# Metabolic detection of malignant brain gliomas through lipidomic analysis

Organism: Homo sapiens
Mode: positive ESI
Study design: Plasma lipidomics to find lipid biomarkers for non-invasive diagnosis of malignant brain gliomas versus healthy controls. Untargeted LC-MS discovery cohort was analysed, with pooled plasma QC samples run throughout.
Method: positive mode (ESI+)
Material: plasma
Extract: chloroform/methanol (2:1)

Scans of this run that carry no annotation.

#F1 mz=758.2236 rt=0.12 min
{"mass_to_charge": [73.0476, 91.0581, 149.0450, 167.0555, 184.0742, 225.0437, 239.0958, 281.0521, 283.0312, 299.0626, 355.0692, 359.0298, 429.0878, 503.1098],
 "y": [378, 595, 204, 470, 103, 244, 230, 159, 75, 999, 104, 330, 172, 211]}

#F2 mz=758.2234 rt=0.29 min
{"mass_to_charge": [73.0475, 91.0580, 92.0853, 149.0451, 167.0557, 225.0438, 239.0953, 281.0511, 285.0110, 299.0624, 344.9754, 359.0284, 429.0873, 503.1099],
 "y": [462, 708, 108, 229, 345, 248, 260, 109, 91, 999, 223, 359, 121, 85]}

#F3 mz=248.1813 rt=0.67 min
{"mass_to_charge": [61.0697, 80.9486, 126.1281, 127.1248, 128.1349, 129.1317, 130.0632, 130.1416, 131.1384, 132.0699, 134.0766, 148.0736, 230.1704, 248.1810],
 "y": [8, 11, 181, 150, 181, 266, 21, 310, 295, 14, 9, 10, 11, 999]}

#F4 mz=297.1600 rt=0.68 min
{"mass_to_charge": [59.0613, 80.9486, 82.9457, 96.9225, 122.0818, 131.1188, 134.0817, 144.0636, 164.9304, 180.9043, 202.1807, 214.9742, 239.1064, 297.1611],
 "y": [999, 84, 29, 18, 22, 24, 68, 30, 36, 222, 44, 14, 289, 20]}

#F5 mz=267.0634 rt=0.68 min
{"mass_to_charge": [64.9783, 80.9486, 82.9457, 90.9773, 136.0624, 140.9037, 158.9644, 159.0213, 164.9304, 208.8909, 213.0322, 231.0421, 249.0527, 267.0634],
 "y": [18, 999, 463, 152, 23, 32, 53, 24, 77, 15, 28, 22, 123, 15]}

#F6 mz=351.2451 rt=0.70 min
{"mass_to_charge": [80.9486, 82.9457, 96.9224, 98.9196, 142.9484, 164.9304, 186.0740, 186.9126, 187.0675, 283.0703, 291.0449, 292.1452, 293.0409, 351.2457],
 "y": [670, 540, 974, 472, 139, 999, 106, 161, 125, 192, 753, 472, 247, 150]}

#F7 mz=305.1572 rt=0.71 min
{"mass_to_charge": [80.9486, 138.9068, 142.9482, 305.1574],
 "y": [127, 18, 9, 999]}

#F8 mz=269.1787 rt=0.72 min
{"mass_to_charge": [80.9486, 82.9456, 87.0270, 92.0172, 115.0217, 143.0167, 160.0429, 164.9305, 208.8728, 269.1793],
 "y": [999, 547, 13, 13, 83, 11, 25, 11, 95, 125]}

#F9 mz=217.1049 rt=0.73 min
{"mass_to_charge": [59.0613, 80.9486, 90.9774, 217.1050],
 "y": [136, 138, 25, 999]}

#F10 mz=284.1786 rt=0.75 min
{"mass_to_charge": [59.0612, 80.9486, 87.0270, 90.9774, 96.9225, 98.9198, 115.0217, 143.0162, 158.9641, 160.0429, 164.9305, 243.1108, 266.0522, 284.1791],
 "y": [22, 599, 43, 79, 46, 39, 215, 26, 37, 46, 38, 110, 25, 999]}

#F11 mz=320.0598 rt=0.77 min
{"mass_to_charge": [80.9489, 112.9295, 117.9896, 135.0033, 171.9512, 186.0742, 187.0586, 279.0396, 280.0428, 297.0535, 320.0603],
 "y": [38, 20, 19, 25, 20, 99, 161, 999, 217, 20, 457]}

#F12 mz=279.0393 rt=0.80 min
{"mass_to_charge": [57.0708, 59.0613, 80.9485, 82.9456, 90.9772, 149.0236, 150.0275, 159.0079, 164.9302, 177.0186, 205.0841, 210.8703, 221.1151, 279.0399],
 "y": [49, 29, 71, 137, 18, 999, 27, 15, 60, 18, 28, 16, 18, 190]}

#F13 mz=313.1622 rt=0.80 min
{"mass_to_charge": [80.0241, 95.0475, 123.0421, 136.9645, 137.0577, 181.0839, 183.0632, 195.0996, 197.0786, 239.1258, 255.1215, 272.0387, 296.0000, 313.1623],
 "y": [54, 57, 306, 70, 90, 613, 193, 104, 105, 177, 56, 101, 59, 999]}

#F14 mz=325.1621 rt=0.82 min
{"mass_to_charge": [59.0613, 60.0565, 80.9486, 82.9455, 123.0423, 181.0834, 183.0631, 193.0840, 209.0786, 237.1089, 249.1940, 251.1259, 284.1793, 325.1619],
 "y": [999, 220, 83, 13, 18, 22, 28, 110, 18, 12, 14, 42, 19, 236]}

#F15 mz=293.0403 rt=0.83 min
{"mass_to_charge": [59.0612, 80.9486, 82.9456, 86.0972, 138.0914, 140.1071, 190.1205, 205.1565, 219.1743, 233.1282, 235.1306, 235.1808, 275.1625, 293.0410],
 "y": [76, 64, 102, 376, 34, 40, 51, 22, 36, 49, 113, 238, 30, 999]}

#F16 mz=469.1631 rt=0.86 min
{"mass_to_charge": [57.0709, 59.0612, 71.0863, 83.0611, 122.0817, 123.0421, 129.0545, 164.9312, 320.3695, 331.1317, 395.1028, 409.1626, 410.1662, 451.1665],
 "y": [36, 297, 38, 41, 37, 26, 28, 32, 29, 54, 50, 999, 146, 49]}

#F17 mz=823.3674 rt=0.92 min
{"mass_to_charge": [303.1193, 409.1631, 409.2126, 410.1625, 437.1942, 438.1971],
 "y": [12, 193, 12, 12, 999, 132]}

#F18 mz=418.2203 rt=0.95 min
{"mass_to_charge": [69.0343, 91.0549, 92.0582, 107.0861, 108.0895, 119.0860, 120.0893, 121.0926, 133.0651, 135.0808, 136.0842],
 "y": [13, 30, 17, 26, 15, 999, 681, 181, 13, 33, 23]}

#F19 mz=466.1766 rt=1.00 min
{"mass_to_charge": [57.0708, 83.0499, 116.9977, 151.0155, 163.0152, 175.0156, 214.9649, 337.0241, 338.0280, 365.1424, 393.0866, 394.0903, 449.1495, 450.1558],
 "y": [99, 270, 31, 42, 49, 31, 44, 684, 45, 30, 999, 117, 445, 54]}

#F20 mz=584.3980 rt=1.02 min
{"mass_to_charge": [88.1129, 123.1172, 230.2474, 274.2744, 284.1895, 285.1914, 286.1330, 299.1394],
 "y": [49, 11, 12, 106, 999, 70, 16, 156]}

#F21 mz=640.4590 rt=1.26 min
{"mass_to_charge": [55.8957, 59.0612, 81.0621, 88.1131, 89.0602, 89.0751, 95.0167, 100.0010, 305.6741, 312.2207, 313.2240, 531.2883],
 "y": [22, 38, 26, 39, 30, 23, 24, 26, 28, 999, 115, 27]}

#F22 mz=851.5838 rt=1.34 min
{"mass_to_charge": [59.0613, 87.0448, 102.1284, 851.5860],
 "y": [999, 14, 134, 135]}

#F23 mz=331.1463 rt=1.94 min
{"mass_to_charge": [59.0612, 92.0901, 110.1124, 147.0805, 220.1249, 223.1489, 225.0674, 235.1486, 236.1186, 236.1520, 237.1628, 251.1427, 299.1199, 331.1462],
 "y": [33, 27, 27, 44, 831, 43, 24, 999, 31, 40, 46, 46, 46, 397]}

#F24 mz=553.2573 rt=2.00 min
{"mass_to_charge": [51.9358, 59.0615, 88.1128, 419.1851, 543.8887, 553.2570],
 "y": [14, 20, 386, 73, 16, 999]}

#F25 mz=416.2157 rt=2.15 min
{"mass_to_charge": [59.0613, 91.0551, 119.0860, 120.0893, 133.0653, 135.0811, 411.3110],
 "y": [234, 19, 999, 232, 14, 27, 15]}

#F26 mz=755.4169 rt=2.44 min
{"mass_to_charge": [59.0613, 88.1128, 755.4141],
 "y": [999, 170, 120]}

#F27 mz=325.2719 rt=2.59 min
{"mass_to_charge": [50.0660, 128.9137, 149.0237, 150.0267, 231.2800, 289.0662, 325.2727],
 "y": [31, 38, 730, 194, 46, 42, 999]}

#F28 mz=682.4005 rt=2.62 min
{"mass_to_charge": [57.0707, 147.1169, 165.0314, 173.0368, 239.0841, 241.0628, 297.1257, 353.1885, 354.1902, 525.2188, 581.2819, 637.3427, 638.3475, 682.3974],
 "y": [83, 98, 999, 114, 37, 182, 280, 619, 36, 111, 275, 995, 253, 147]}

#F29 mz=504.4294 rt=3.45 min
{"mass_to_charge": [59.0613, 68.9799, 87.0009, 107.8519, 164.0834, 165.0912, 206.8509, 338.2548, 356.1378, 359.0484, 375.3925, 428.3662, 429.3696, 453.1217],
 "y": [999, 40, 40, 42, 263, 310, 47, 45, 42, 46, 47, 812, 72, 55]}

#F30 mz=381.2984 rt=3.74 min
{"mass_to_charge": [60.0817, 62.9757, 85.1022, 88.1128, 102.1283, 103.0759, 103.1317, 129.1036, 140.8616, 188.8891, 260.8806, 276.3467, 282.8809, 381.2981],
 "y": [19, 19, 25, 42, 999, 27, 158, 26, 21, 25, 23, 27, 25, 785]}

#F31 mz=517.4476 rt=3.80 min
{"mass_to_charge": [58.9550, 59.0613, 72.9486, 140.1071, 170.9485, 207.1379, 209.1520, 251.1983, 330.2802, 333.2787, 363.3231, 405.3217, 517.4474],
 "y": [26, 46, 28, 199, 30, 34, 52, 457, 36, 44, 181, 289, 999]}

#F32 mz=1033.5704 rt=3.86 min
{"mass_to_charge": [92.0844, 413.2662, 542.4161, 643.2938, 644.2972, 828.4143, 863.4252],
 "y": [65, 736, 49, 999, 172, 53, 56]}

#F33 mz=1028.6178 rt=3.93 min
{"mass_to_charge": [149.0239, 159.0806, 223.0524, 271.2055, 279.1150, 282.0750, 335.1783, 397.0614, 453.1218, 509.1862, 510.1890, 565.2477, 621.3121, 622.3143],
 "y": [87, 59, 457, 146, 190, 44, 47, 46, 138, 361, 47, 188, 999, 166]}

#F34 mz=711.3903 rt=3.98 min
{"mass_to_charge": [59.0613, 88.1128, 89.1161, 653.3386],
 "y": [999, 400, 104, 11]}

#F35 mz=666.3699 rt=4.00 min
{"mass_to_charge": [57.0708, 83.0498, 147.1174, 215.1435, 223.0521, 271.2060, 279.1152, 433.1560, 453.1242, 509.1867, 565.2484, 621.3121, 622.3150, 666.3680],
 "y": [163, 45, 151, 52, 267, 77, 128, 107, 88, 188, 70, 999, 236, 120]}

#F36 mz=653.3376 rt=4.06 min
{"mass_to_charge": [57.0708, 83.0500, 92.0912, 117.0107, 147.0805, 189.0315, 241.0636, 245.0942, 323.1779, 353.1887, 391.1064, 447.1723, 572.9236, 653.3389],
 "y": [105, 976, 62, 619, 56, 528, 235, 107, 67, 96, 196, 278, 56, 999]}

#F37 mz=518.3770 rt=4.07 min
{"mass_to_charge": [59.0613, 222.0938, 249.0680, 305.1317, 307.8671, 361.1926, 362.1958, 371.7178, 417.2558, 473.3181, 476.6558],
 "y": [264, 56, 361, 508, 59, 999, 85, 72, 450, 696, 68]}

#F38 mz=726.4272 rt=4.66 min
{"mass_to_charge": [83.0499, 117.0104, 147.0204, 175.0159, 181.0260, 331.1308, 332.1364, 369.1832, 377.0928, 387.1941, 433.1551, 583.2584, 639.3219, 640.3278],
 "y": [349, 443, 213, 479, 369, 829, 80, 84, 376, 301, 781, 264, 999, 234]}

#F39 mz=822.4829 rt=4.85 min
{"mass_to_charge": [71.9179, 92.0844, 140.0161, 341.8379, 563.3406, 566.0175, 822.4863],
 "y": [51, 118, 71, 74, 65, 71, 999]}

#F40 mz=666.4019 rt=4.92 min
{"mass_to_charge": [57.0708, 85.0657, 143.0861, 161.0966, 173.0368, 207.0591, 225.0683, 229.0988, 239.0841, 295.1471, 337.1943, 415.1787, 621.3485, 622.3513],
 "y": [81, 124, 24, 152, 185, 24, 146, 195, 180, 31, 35, 163, 999, 162]}

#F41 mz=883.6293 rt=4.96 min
{"mass_to_charge": [127.1121, 154.9420, 301.1415, 327.2533, 342.6787, 349.2361, 413.2673, 414.2688, 493.3511, 494.3544, 535.5183],
 "y": [123, 25, 116, 161, 32, 59, 999, 124, 725, 123, 27]}

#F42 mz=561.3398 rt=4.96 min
{"mass_to_charge": [59.0614, 83.8685, 88.1128, 89.1160, 90.0918, 92.9234, 190.1252, 205.2306, 336.6704, 484.0164, 493.3512],
 "y": [34, 27, 999, 338, 27, 26, 30, 31, 34, 32, 187]}

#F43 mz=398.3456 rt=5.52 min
{"mass_to_charge": [59.0613, 95.0167, 111.9160, 174.0911, 175.7975, 212.1481, 213.0386, 217.0193, 257.2782, 264.0186, 382.3145, 398.3451],
 "y": [284, 60, 48, 59, 56, 61, 49, 53, 50, 55, 219, 999]}

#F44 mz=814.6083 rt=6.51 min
{"mass_to_charge": [60.0818, 74.8734, 86.0973, 125.0004, 184.0739, 185.0766, 207.9191, 253.2364, 301.8310, 350.4098, 756.5575, 757.5526],
 "y": [18, 14, 151, 81, 999, 52, 12, 13, 14, 16, 149, 30]}

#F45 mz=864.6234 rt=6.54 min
{"mass_to_charge": [86.0972, 104.1074, 125.0004, 182.9756, 184.0737, 185.0773, 200.9616, 231.7765, 465.9250, 509.2280, 540.7696, 542.0571, 806.5707, 807.5712],
 "y": [170, 15, 68, 14, 999, 13, 16, 16, 16, 14, 17, 17, 191, 21]}

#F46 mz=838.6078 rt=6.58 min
{"mass_to_charge": [60.0816, 86.0971, 125.0004, 137.0312, 146.1644, 152.0410, 184.0736, 185.0770, 204.1239, 455.9221, 469.2021, 576.8033, 780.5538, 781.5533],
 "y": [21, 175, 90, 13, 15, 17, 999, 22, 13, 14, 13, 12, 160, 15]}

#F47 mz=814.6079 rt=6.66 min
{"mass_to_charge": [60.0817, 62.0404, 86.0973, 125.0003, 184.0738, 185.0768, 204.8277, 303.3612, 353.8784, 372.2440, 743.7513, 756.5579, 757.5554],
 "y": [24, 11, 127, 63, 999, 12, 12, 12, 11, 15, 13, 132, 17]}

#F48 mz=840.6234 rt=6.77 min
{"mass_to_charge": [60.0816, 86.0971, 125.0000, 184.0737, 185.0762, 550.0013, 782.5707, 783.5668],
 "y": [37, 179, 96, 999, 11, 11, 141, 14]}

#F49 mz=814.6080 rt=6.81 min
{"mass_to_charge": [60.0818, 86.0972, 125.0004, 184.0739, 185.0769, 756.5549, 757.5562],
 "y": [13, 171, 81, 999, 15, 136, 27]}

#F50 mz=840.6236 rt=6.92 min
{"mass_to_charge": [60.0816, 86.0972, 104.1079, 125.0004, 184.0738, 185.0771, 782.5692, 783.5725],
 "y": [30, 161, 13, 92, 999, 10, 179, 36]}

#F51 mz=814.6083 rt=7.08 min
{"mass_to_charge": [60.0817, 81.1038, 86.0972, 111.8586, 121.9239, 125.0002, 184.0738, 288.0421, 483.1880, 594.8438, 756.5540, 757.5551],
 "y": [16, 15, 170, 14, 15, 42, 999, 22, 21, 20, 133, 29]}

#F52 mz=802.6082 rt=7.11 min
{"mass_to_charge": [60.0815, 86.0973, 92.0909, 120.1284, 125.0004, 161.8411, 168.9582, 184.0739, 187.1051, 413.2670, 744.5549],
 "y": [21, 160, 21, 13, 91, 14, 15, 999, 15, 27, 164]}

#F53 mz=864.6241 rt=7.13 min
{"mass_to_charge": [60.0818, 86.0972, 125.0004, 184.0737, 185.0767, 806.5711, 807.5737],
 "y": [26, 148, 90, 999, 11, 133, 12]}

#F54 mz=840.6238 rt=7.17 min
{"mass_to_charge": [60.0816, 68.0327, 69.9510, 73.9852, 86.0972, 125.0002, 145.1518, 184.0737, 255.7354, 300.3035, 418.3547, 756.6512, 782.5690, 783.5726],
 "y": [26, 15, 14, 15, 176, 100, 19, 999, 17, 18, 21, 18, 150, 29]}

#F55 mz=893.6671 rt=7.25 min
{"mass_to_charge": [74.1042, 86.0973, 94.9097, 125.0006, 125.0877, 129.1013, 158.8455, 184.0738, 185.0772, 245.7849, 559.5166, 763.6849, 806.5703, 807.5768],
 "y": [10, 182, 11, 127, 12, 11, 12, 999, 19, 12, 13, 15, 173, 21]}

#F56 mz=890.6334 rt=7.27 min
{"mass_to_charge": [86.0972, 104.1078, 125.0003, 184.0738, 185.0766, 832.5850, 833.5880],
 "y": [190, 10, 109, 999, 13, 146, 47]}

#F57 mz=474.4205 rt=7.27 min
{"mass_to_charge": [59.0613, 60.0646, 89.1151, 92.0901, 113.0624, 119.0679, 150.0673, 151.0756, 152.0824, 191.1070, 407.1722, 409.6541, 416.3664, 417.3668],
 "y": [999, 16, 12, 17, 13, 11, 25, 156, 13, 44, 12, 13, 193, 15]}

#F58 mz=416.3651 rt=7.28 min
{"mass_to_charge": [119.0860, 120.0897, 122.0732, 140.1613, 150.0677, 151.0757, 152.0835, 191.1071, 195.1147, 416.3659],
 "y": [496, 56, 29, 26, 254, 999, 61, 312, 25, 705]}

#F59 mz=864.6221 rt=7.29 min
{"mass_to_charge": [60.0816, 71.0737, 86.0971, 104.1076, 125.0001, 184.0736, 185.0773, 806.5705, 807.5740],
 "y": [31, 11, 170, 11, 95, 999, 26, 162, 40]}

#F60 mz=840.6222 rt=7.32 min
{"mass_to_charge": [60.0816, 86.0971, 125.0002, 184.0738, 782.5699, 783.5726],
 "y": [28, 150, 77, 999, 141, 20]}
